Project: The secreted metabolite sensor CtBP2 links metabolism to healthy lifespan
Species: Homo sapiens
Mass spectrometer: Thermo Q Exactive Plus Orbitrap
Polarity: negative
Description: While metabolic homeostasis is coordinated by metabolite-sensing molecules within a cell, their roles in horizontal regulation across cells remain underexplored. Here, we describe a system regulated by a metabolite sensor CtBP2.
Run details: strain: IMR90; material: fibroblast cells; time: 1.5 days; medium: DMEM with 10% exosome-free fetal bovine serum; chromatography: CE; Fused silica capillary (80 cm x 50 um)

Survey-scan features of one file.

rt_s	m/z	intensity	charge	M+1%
502	261.038	4.4e4	1	6
502	359.015	1.3e4	-	-
503	75.562	1.7e4	-	-
503	121.029	7.5e3	-	-
504	233.078	8.6e4	1	9
504	429.031	7.5e3	-	-
504	365.520	7.2e3	2	25
504	527.008	5.5e3	-	-
504	624.985	5.4e3	-	-
504	331.055	1.6e4	1	11
505	174.947	4.4e4	-	-
505	87.045	6.5e3	-	-
505	307.034	5.2e3	-	-
506	94.981	4.8e4	-	-
506	308.098	3.4e4	1	9
506	155.002	1.3e4	-	-
506	406.075	1.1e4	1	14
506	504.052	5.4e3	-	-
506	187.007	1.5e4	1	9
508	174.947	4.0e4	-	-
509	279.049	9.1e3	-	-
509	241.093	7.6e3	-	-
510	610.799	3.2e4	1	6
510	512.822	2.3e4	-	-
511	194.946	2.6e5	-	-
511	292.923	1.4e5	1	1
511	108.996	3.8e4	-	-
511	98.974	7.6e3	-	-
511	684.830	6.5e3	-	-
511	254.913	5.5e3	-	-
511	260.089	5.3e3	-	-
511	176.936	3.8e4	-	-
512	96.960	7.7e3	-	-
513	174.947	4.2e4	-	-
513	75.562	1.8e4	-	-
513	432.856	9.2e3	-	-
514	80.963	5.4e3	-	-
514	203.067	1.5e4	-	-
514	301.044	6.2e3	-	-
514	631.996	5.5e3	-	-
